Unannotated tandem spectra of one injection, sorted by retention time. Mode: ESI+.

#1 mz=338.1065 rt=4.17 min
(105.035, 412)
(149.061, 124)
(163.073, 110)
(197.011, 210)
(215.023, 248)
(285.068, 184)
(336.192, 93)
(338.106, 999)

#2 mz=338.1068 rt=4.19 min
(105.033, 319)
(106.036, 132)
(149.059, 299)
(178.999, 238)
(197.014, 244)
(215.022, 494)
(285.060, 155)
(336.179, 134)
(338.109, 999)

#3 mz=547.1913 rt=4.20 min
(233.077, 148)
(337.103, 999)
(338.107, 209)

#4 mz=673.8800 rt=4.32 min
(89.060, 112)
(133.086, 179)
(145.048, 292)
(149.059, 324)
(155.100, 69)
(163.075, 470)
(168.106, 73)
(177.111, 125)
(285.067, 88)
(335.181, 79)
(337.102, 520)
(343.159, 64)
(365.134, 999)
(373.076, 79)

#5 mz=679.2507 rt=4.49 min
(337.104, 516)
(338.107, 106)
(365.134, 999)
(366.140, 228)

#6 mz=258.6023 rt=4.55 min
(105.034, 999)
(106.037, 96)
(160.990, 62)
(163.075, 361)
(164.078, 59)
(179.001, 169)
(197.011, 324)
(211.026, 42)
(215.022, 540)
(216.026, 62)
(233.032, 42)

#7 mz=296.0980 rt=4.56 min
(77.041, 57)
(105.034, 999)
(106.037, 56)
(149.059, 398)
(150.063, 70)
(160.991, 128)
(163.074, 116)
(179.002, 273)
(197.011, 549)
(198.016, 49)
(211.028, 53)
(215.022, 970)
(216.024, 45)
(233.033, 57)

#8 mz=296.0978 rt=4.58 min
(95.050, 67)
(105.034, 832)
(106.036, 120)
(149.060, 432)
(160.990, 144)
(163.076, 139)
(179.002, 335)
(197.010, 492)
(211.029, 57)
(215.022, 999)
(216.023, 80)
(219.016, 59)
(225.058, 55)
(285.063, 57)

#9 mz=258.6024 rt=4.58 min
(95.049, 58)
(105.034, 999)
(106.038, 79)
(160.990, 70)
(163.074, 378)
(164.078, 56)
(179.001, 170)
(191.059, 44)
(197.012, 409)
(215.022, 485)
(216.027, 54)

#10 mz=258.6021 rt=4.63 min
(95.050, 42)
(105.034, 964)
(106.037, 66)
(131.001, 42)
(160.991, 175)
(163.075, 342)
(164.079, 44)
(179.001, 393)
(191.058, 67)
(197.011, 692)
(198.015, 63)
(215.022, 999)
(216.026, 121)

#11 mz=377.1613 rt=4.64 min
(105.034, 250)
(145.070, 91)
(160.990, 83)
(179.000, 202)
(191.058, 107)
(197.011, 417)
(197.083, 225)
(206.087, 136)
(209.067, 136)
(215.021, 667)
(258.100, 999)
(277.073, 81)
(295.084, 529)
(313.095, 314)

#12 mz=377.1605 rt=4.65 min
(105.034, 326)
(145.070, 129)
(149.060, 110)
(160.991, 131)
(179.001, 268)
(191.059, 114)
(197.011, 465)
(197.082, 207)
(206.087, 134)
(209.068, 126)
(215.022, 812)
(258.101, 999)
(295.084, 581)
(313.095, 314)

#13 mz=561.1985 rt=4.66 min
(178.999, 68)
(197.011, 265)
(215.021, 362)
(255.052, 73)
(261.109, 160)
(277.072, 50)
(295.085, 488)
(296.090, 54)
(313.094, 535)
(314.100, 106)
(323.080, 999)
(324.084, 131)
(341.090, 832)
(342.094, 224)

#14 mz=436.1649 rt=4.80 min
(149.058, 83)
(157.102, 58)
(175.110, 115)
(176.117, 70)
(179.001, 55)
(197.013, 54)
(215.018, 99)
(235.131, 457)
(285.064, 53)
(317.135, 107)
(347.110, 67)
(377.156, 364)
(378.160, 70)
(436.165, 999)

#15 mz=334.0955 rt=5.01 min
(105.034, 280)
(149.059, 999)
(150.062, 116)

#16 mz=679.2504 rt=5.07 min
(337.103, 529)
(338.107, 136)
(365.135, 999)
(366.138, 237)

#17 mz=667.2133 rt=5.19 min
(337.104, 477)
(338.108, 104)
(353.098, 999)
(354.100, 169)

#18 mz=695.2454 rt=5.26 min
(337.105, 87)
(338.109, 44)
(353.099, 519)
(354.102, 124)
(365.135, 999)
(366.138, 289)
(367.117, 193)
(368.118, 52)
(369.090, 51)
(381.129, 139)

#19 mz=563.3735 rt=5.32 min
(149.059, 24)
(233.081, 16)
(267.060, 25)
(285.064, 30)
(337.107, 28)
(351.180, 21)
(353.098, 39)
(353.195, 23)
(389.087, 22)
(561.339, 22)
(563.376, 999)

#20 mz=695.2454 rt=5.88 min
(337.103, 212)
(381.131, 999)
(382.134, 207)

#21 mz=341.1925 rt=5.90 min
(105.034, 999)
(149.057, 47)
(163.075, 740)
(164.079, 54)
(285.133, 41)
(341.191, 165)

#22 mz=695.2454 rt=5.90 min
(337.104, 269)
(338.110, 61)
(369.191, 49)
(381.130, 999)
(382.135, 218)

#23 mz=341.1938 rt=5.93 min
(105.034, 999)
(106.038, 60)
(149.062, 63)
(163.075, 887)
(164.077, 42)
(341.194, 221)

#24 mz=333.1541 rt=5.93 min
(105.034, 327)
(149.060, 999)
(150.063, 119)
(197.012, 63)
(215.023, 73)
(247.086, 78)

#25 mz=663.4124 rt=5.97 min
(229.076, 105)
(247.085, 253)
(287.118, 277)
(303.116, 109)
(337.100, 279)
(351.186, 323)
(353.200, 188)
(369.193, 999)
(370.200, 177)
(371.205, 164)
(387.206, 321)
(469.049, 119)
(619.230, 260)
(663.411, 112)

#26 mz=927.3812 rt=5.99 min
(369.194, 97)
(469.049, 95)
(619.224, 999)
(620.226, 85)
(637.236, 114)
(665.296, 83)
(867.360, 81)
(927.381, 327)

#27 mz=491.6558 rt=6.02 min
(105.034, 390)
(149.060, 604)
(150.063, 63)
(179.002, 41)
(197.012, 67)
(215.022, 108)
(267.054, 61)
(285.064, 89)
(334.096, 999)
(335.099, 124)
(371.080, 119)
(389.090, 94)
(475.107, 273)
(476.110, 84)

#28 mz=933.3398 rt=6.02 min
(469.048, 82)
(619.225, 999)
(620.228, 353)
(621.227, 106)
(637.235, 113)
(638.239, 40)

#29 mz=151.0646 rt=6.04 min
(77.040, 256)
(95.050, 354)
(96.053, 41)
(105.035, 999)
(106.038, 164)
(149.060, 185)

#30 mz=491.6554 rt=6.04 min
(105.034, 402)
(149.060, 599)
(150.063, 62)
(197.012, 62)
(215.022, 106)
(267.053, 58)
(285.064, 87)
(334.096, 999)
(335.099, 118)
(371.080, 122)
(389.090, 93)
(475.106, 281)
(476.109, 81)

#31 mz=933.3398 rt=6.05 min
(469.047, 78)
(619.225, 999)
(620.228, 351)
(621.226, 107)
(637.234, 111)

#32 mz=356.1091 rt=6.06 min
(105.034, 484)
(149.059, 999)
(150.063, 41)
(179.002, 52)
(197.012, 70)
(215.023, 152)
(311.078, 59)

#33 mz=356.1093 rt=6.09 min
(105.034, 529)
(149.059, 999)
(150.062, 48)
(179.001, 45)
(197.012, 110)
(215.022, 158)
(285.064, 55)
(311.079, 77)

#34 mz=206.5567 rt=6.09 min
(56.970, 60)
(77.041, 72)
(95.050, 212)
(105.035, 999)
(106.048, 94)
(150.984, 215)
(160.990, 246)
(179.001, 424)
(184.003, 59)
(197.012, 911)
(198.016, 91)

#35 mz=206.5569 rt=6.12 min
(56.969, 69)
(77.040, 195)
(95.050, 319)
(105.034, 999)
(106.036, 71)
(150.981, 63)
(160.990, 145)
(179.002, 431)
(197.012, 876)

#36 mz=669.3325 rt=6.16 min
(247.083, 54)
(337.106, 53)
(353.079, 124)
(353.198, 84)
(355.214, 129)
(371.211, 246)
(372.214, 41)
(373.226, 999)
(374.229, 169)
(389.223, 82)
(391.237, 338)
(392.242, 86)
(667.315, 41)
(669.329, 209)

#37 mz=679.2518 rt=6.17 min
(337.104, 489)
(338.108, 89)
(365.136, 999)
(366.139, 218)

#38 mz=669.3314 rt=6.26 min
(337.104, 668)
(338.109, 138)
(353.092, 43)
(355.214, 222)
(356.217, 43)
(371.210, 94)
(373.226, 999)
(374.230, 216)
(391.237, 361)
(392.239, 95)
(669.330, 198)

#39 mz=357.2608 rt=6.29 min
(105.034, 276)
(142.160, 39)
(149.059, 112)
(163.075, 134)
(296.260, 36)
(355.216, 31)
(355.278, 84)
(357.260, 999)

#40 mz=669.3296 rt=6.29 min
(229.075, 152)
(233.067, 257)
(247.084, 273)
(337.104, 854)
(338.108, 189)
(353.201, 177)
(355.214, 228)
(371.209, 558)
(373.225, 999)
(374.229, 171)
(391.236, 458)
(511.161, 206)
(525.177, 217)
(669.325, 188)

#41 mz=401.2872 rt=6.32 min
(105.034, 61)
(149.059, 152)
(160.992, 21)
(163.077, 16)
(178.999, 47)
(197.013, 68)
(198.014, 13)
(215.022, 119)
(233.027, 19)
(267.055, 22)
(285.062, 41)
(399.074, 25)
(399.307, 52)
(401.286, 999)

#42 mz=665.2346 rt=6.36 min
(337.104, 729)
(338.108, 150)
(351.120, 999)
(352.123, 228)

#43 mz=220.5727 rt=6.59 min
(77.040, 87)
(95.050, 106)
(105.035, 720)
(106.036, 71)
(150.985, 288)
(160.990, 149)
(168.994, 160)
(179.001, 380)
(197.011, 674)
(215.022, 999)
(216.026, 137)
(217.024, 45)

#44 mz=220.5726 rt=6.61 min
(95.051, 157)
(105.035, 796)
(106.036, 77)
(150.984, 236)
(160.989, 118)
(168.993, 116)
(179.002, 325)
(197.012, 537)
(215.023, 999)
(216.028, 76)

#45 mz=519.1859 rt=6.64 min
(105.034, 999)
(106.037, 166)
(149.059, 290)
(163.076, 657)
(197.010, 103)
(215.020, 158)
(348.113, 654)
(362.128, 290)
(475.107, 461)
(476.106, 172)
(493.119, 311)
(494.116, 107)
(503.137, 348)
(504.140, 83)

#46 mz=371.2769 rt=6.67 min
(105.035, 114)
(149.061, 72)
(163.075, 55)
(179.001, 35)
(215.025, 31)
(371.276, 999)

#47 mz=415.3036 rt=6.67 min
(105.034, 36)
(149.059, 119)
(197.015, 28)
(209.061, 30)
(215.025, 44)
(253.086, 52)
(285.066, 18)
(337.206, 22)
(415.303, 999)

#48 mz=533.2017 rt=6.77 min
(105.034, 976)
(163.076, 999)
(164.079, 119)
(215.023, 150)
(301.110, 292)
(362.128, 773)
(363.130, 95)
(381.101, 129)
(399.112, 529)
(400.115, 110)
(503.139, 782)
(504.142, 239)
(521.148, 303)
(522.152, 97)

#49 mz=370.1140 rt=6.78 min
(95.050, 42)
(105.034, 999)
(106.037, 76)
(163.075, 390)
(209.028, 41)
(253.015, 64)

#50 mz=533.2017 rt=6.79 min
(105.034, 898)
(163.076, 999)
(164.079, 116)
(197.012, 82)
(215.023, 140)
(301.110, 291)
(362.128, 731)
(363.131, 88)
(381.102, 143)
(399.112, 547)
(400.115, 126)
(503.138, 870)
(504.142, 273)
(521.149, 264)

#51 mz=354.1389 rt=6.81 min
(77.039, 42)
(95.050, 43)
(105.034, 999)
(106.038, 67)
(149.060, 54)
(163.076, 401)
(199.047, 66)
(303.075, 55)

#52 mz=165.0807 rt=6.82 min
(77.040, 238)
(95.050, 343)
(105.036, 999)
(106.038, 144)

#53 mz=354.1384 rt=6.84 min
(95.051, 53)
(105.034, 999)
(106.038, 81)
(149.058, 83)
(163.075, 419)
(181.034, 41)
(199.049, 57)

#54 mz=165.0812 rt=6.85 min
(77.040, 234)
(95.050, 374)
(96.053, 42)
(105.036, 999)
(106.039, 145)

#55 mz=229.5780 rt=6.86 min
(77.039, 55)
(95.050, 127)
(105.034, 744)
(106.036, 67)
(160.991, 96)
(179.001, 331)
(196.987, 42)
(197.012, 614)
(215.022, 999)
(216.026, 61)

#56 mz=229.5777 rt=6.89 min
(77.040, 124)
(95.048, 103)
(105.034, 739)
(106.037, 75)
(112.993, 41)
(160.990, 129)
(179.002, 338)
(197.012, 603)
(198.014, 53)
(215.023, 999)

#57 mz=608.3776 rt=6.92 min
(89.061, 638)
(102.070, 240)
(121.066, 341)
(133.088, 999)
(144.079, 536)
(166.092, 387)
(177.114, 730)
(247.208, 651)
(291.235, 274)
(407.209, 481)
(451.235, 608)
(495.262, 425)
(605.430, 965)
(606.433, 331)

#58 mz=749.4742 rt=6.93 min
(89.062, 70)
(133.089, 135)
(144.080, 34)
(165.094, 31)
(166.094, 37)
(177.116, 74)
(247.210, 81)
(291.237, 62)
(407.212, 29)
(451.240, 29)
(746.458, 74)
(746.964, 57)
(747.471, 38)
(749.465, 999)

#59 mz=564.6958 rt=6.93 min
(89.062, 495)
(121.068, 498)
(133.089, 815)
(144.080, 389)
(177.117, 422)
(247.210, 529)
(291.240, 228)
(407.213, 434)
(451.240, 416)
(495.264, 262)
(561.408, 636)
(561.500, 999)
(562.413, 236)
(562.503, 694)

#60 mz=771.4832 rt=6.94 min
(89.062, 57)
(121.068, 24)
(133.089, 128)
(144.080, 41)
(166.093, 35)
(177.116, 71)
(247.210, 78)
(291.237, 61)
(407.212, 27)
(451.239, 31)
(768.470, 67)
(768.975, 66)
(769.495, 37)
(771.479, 999)

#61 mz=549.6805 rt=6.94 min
(89.062, 706)
(121.068, 541)
(133.089, 999)
(144.080, 432)
(166.094, 392)
(177.115, 530)
(247.211, 527)
(291.239, 265)
(337.113, 374)
(337.210, 341)
(407.210, 483)
(451.236, 663)
(495.272, 459)
(547.377, 250)

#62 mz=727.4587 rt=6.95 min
(89.062, 60)
(121.067, 28)
(124.084, 28)
(133.089, 113)
(144.081, 28)
(166.094, 30)
(177.116, 61)
(247.211, 69)
(291.237, 58)
(451.240, 23)
(724.441, 77)
(724.945, 63)
(725.452, 38)
(727.452, 999)

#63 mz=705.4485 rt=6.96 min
(89.063, 53)
(121.068, 30)
(133.089, 111)
(144.081, 32)
(177.116, 46)
(247.212, 63)
(291.239, 47)
(365.145, 742)
(366.149, 141)
(702.433, 73)
(702.935, 67)
(703.436, 32)
(705.442, 999)

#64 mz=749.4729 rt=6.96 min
(89.063, 54)
(121.068, 23)
(133.089, 114)
(144.081, 47)
(166.095, 25)
(177.117, 63)
(247.212, 57)
(291.240, 46)
(407.215, 29)
(451.242, 29)
(746.458, 70)
(746.967, 66)
(747.468, 29)
(749.469, 999)

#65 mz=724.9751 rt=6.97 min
(89.063, 517)
(121.068, 253)
(133.090, 999)
(144.081, 299)
(165.095, 164)
(166.095, 230)
(177.116, 452)
(188.109, 151)
(247.212, 522)
(291.239, 440)
(365.145, 345)
(407.212, 186)
(451.241, 257)
(495.269, 139)

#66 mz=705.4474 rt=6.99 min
(89.063, 37)
(121.068, 26)
(133.089, 98)
(144.081, 30)
(177.117, 50)
(247.212, 57)
(291.239, 38)
(365.146, 569)
(366.150, 104)
(451.243, 26)
(702.434, 85)
(702.938, 63)
(703.442, 29)
(705.443, 999)

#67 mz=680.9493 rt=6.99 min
(89.063, 92)
(121.069, 60)
(133.090, 166)
(144.081, 52)
(166.096, 43)
(177.118, 84)
(247.212, 110)
(291.240, 89)
(337.114, 432)
(338.117, 72)
(365.146, 999)
(366.149, 208)
(367.152, 40)
(451.244, 49)

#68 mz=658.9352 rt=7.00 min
(89.063, 760)
(121.068, 390)
(133.090, 999)
(144.081, 411)
(147.085, 196)
(165.095, 191)
(166.095, 268)
(177.117, 551)
(227.205, 198)
(247.211, 756)
(291.239, 484)
(407.215, 247)
(451.241, 283)
(495.269, 185)

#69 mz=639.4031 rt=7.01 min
(89.063, 49)
(121.068, 32)
(133.090, 78)
(144.081, 20)
(147.084, 18)
(166.094, 19)
(177.117, 39)
(247.212, 54)
(291.240, 32)
(407.214, 21)
(636.391, 117)
(636.892, 75)
(637.394, 32)
(639.400, 999)

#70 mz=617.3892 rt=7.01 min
(89.063, 49)
(121.068, 30)
(133.090, 70)
(177.117, 30)
(247.212, 49)
(291.239, 30)
(476.005, 25)
(477.999, 37)
(540.019, 111)
(558.031, 44)
(614.377, 119)
(614.879, 77)
(615.382, 36)
(617.387, 999)

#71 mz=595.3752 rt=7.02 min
(89.063, 46)
(121.068, 40)
(133.090, 68)
(144.081, 19)
(165.096, 21)
(177.117, 31)
(247.211, 49)
(291.240, 29)
(407.211, 21)
(451.243, 21)
(592.363, 105)
(592.865, 82)
(593.368, 48)
(595.373, 999)

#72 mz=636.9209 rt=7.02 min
(89.063, 499)
(121.068, 301)
(133.089, 999)
(144.080, 259)
(147.084, 189)
(165.096, 206)
(166.096, 186)
(177.117, 418)
(188.108, 167)
(247.212, 592)
(291.238, 432)
(337.114, 292)
(407.213, 232)
(451.242, 273)

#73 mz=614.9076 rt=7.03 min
(89.063, 619)
(121.068, 313)
(133.090, 999)
(144.081, 310)
(147.085, 257)
(165.096, 206)
(166.095, 263)
(177.116, 428)
(227.207, 225)
(247.212, 615)
(291.239, 343)
(407.216, 236)
(451.241, 255)
(495.273, 173)

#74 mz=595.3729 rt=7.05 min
(89.063, 52)
(121.069, 35)
(133.089, 71)
(144.080, 20)
(165.095, 20)
(177.117, 31)
(247.212, 40)
(291.238, 25)
(407.214, 25)
(451.241, 20)
(592.363, 117)
(592.864, 76)
(593.366, 41)
(595.371, 999)

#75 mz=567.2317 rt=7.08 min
(89.063, 21)
(121.070, 10)
(133.089, 36)
(144.081, 9)
(166.093, 8)
(177.116, 9)
(233.081, 23)
(247.213, 17)
(347.117, 196)
(348.119, 44)
(445.193, 131)
(446.197, 32)
(451.241, 13)
(567.232, 999)

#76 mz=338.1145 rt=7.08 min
(105.036, 709)
(149.064, 194)
(163.033, 170)
(163.078, 266)
(215.027, 208)
(296.267, 312)
(335.203, 198)
(338.113, 999)

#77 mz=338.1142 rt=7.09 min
(105.036, 250)
(163.077, 118)
(197.016, 179)
(296.263, 222)
(335.193, 125)
(338.115, 999)

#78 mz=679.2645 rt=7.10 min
(337.111, 476)
(338.115, 99)
(365.143, 999)
(366.147, 202)

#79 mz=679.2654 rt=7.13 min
(133.089, 41)
(337.110, 438)
(338.114, 82)
(365.143, 999)
(366.145, 202)

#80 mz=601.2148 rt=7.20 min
(163.078, 12)
(233.082, 223)
(234.085, 26)
(261.113, 15)
(365.142, 19)
(381.101, 266)
(382.105, 55)
(479.176, 44)
(601.215, 999)

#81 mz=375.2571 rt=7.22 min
(89.063, 34)
(149.063, 180)
(249.113, 70)
(371.215, 33)
(375.257, 999)

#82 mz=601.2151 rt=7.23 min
(89.062, 8)
(133.088, 9)
(149.063, 8)
(163.080, 10)
(233.082, 170)
(234.084, 15)
(261.114, 18)
(365.143, 9)
(381.101, 181)
(382.104, 39)
(421.131, 9)
(479.177, 138)
(480.176, 38)
(601.215, 999)

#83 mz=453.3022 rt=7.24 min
(85.104, 43)
(89.063, 70)
(105.037, 45)
(133.089, 109)
(149.064, 46)
(177.120, 48)
(205.055, 41)
(207.057, 45)
(251.079, 33)
(296.193, 30)
(450.292, 366)
(450.793, 185)
(451.298, 81)
(453.302, 999)

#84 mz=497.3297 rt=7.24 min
(89.062, 55)
(97.106, 24)
(133.088, 97)
(144.084, 30)
(177.114, 32)
(289.164, 27)
(415.188, 23)
(433.202, 57)
(451.213, 33)
(494.323, 131)
(494.823, 105)
(495.329, 48)
(495.827, 24)
(497.328, 999)

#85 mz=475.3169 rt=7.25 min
(472.308, 100)
(472.811, 67)
(473.353, 999)
(475.315, 435)

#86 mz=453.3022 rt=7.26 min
(89.062, 80)
(133.089, 82)
(149.064, 35)
(177.115, 45)
(197.015, 27)
(207.058, 51)
(251.057, 39)
(277.099, 36)
(428.278, 32)
(428.776, 29)
(450.295, 319)
(450.795, 204)
(451.299, 85)
(453.303, 999)

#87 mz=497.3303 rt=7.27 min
(89.062, 83)
(133.088, 70)
(207.063, 21)
(241.221, 36)
(251.084, 24)
(277.103, 21)
(415.194, 92)
(433.201, 55)
(451.210, 41)
(494.321, 126)
(494.821, 90)
(495.297, 24)
(495.334, 34)
(497.329, 999)

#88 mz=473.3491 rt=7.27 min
(89.064, 29)
(105.039, 12)
(131.074, 12)
(133.089, 63)
(177.114, 20)
(221.046, 18)
(239.061, 17)
(251.083, 14)
(277.101, 12)
(433.201, 12)
(450.792, 14)
(471.298, 15)
(471.341, 26)
(473.353, 999)

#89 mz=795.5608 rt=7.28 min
(793.526, 5)
(795.560, 999)

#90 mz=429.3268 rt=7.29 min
(71.088, 14)
(89.061, 19)
(105.036, 18)
(131.088, 17)
(133.089, 18)
(207.055, 16)
(233.072, 14)
(251.083, 32)
(274.184, 14)
(277.101, 21)
(309.283, 94)
(310.287, 17)
(406.270, 15)
(429.326, 999)

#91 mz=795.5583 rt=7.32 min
(133.089, 7)
(795.559, 999)

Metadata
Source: Homo sapiens
MS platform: maXis
Preparation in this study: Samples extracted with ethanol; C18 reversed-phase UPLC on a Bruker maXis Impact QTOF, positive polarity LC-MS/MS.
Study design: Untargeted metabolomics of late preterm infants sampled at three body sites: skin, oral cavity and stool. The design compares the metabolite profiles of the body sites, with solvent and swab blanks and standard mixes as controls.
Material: feces
Method: C18 RP-UPLC maXis Impact positive mode
Clinical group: healthy late preterm infant
Repository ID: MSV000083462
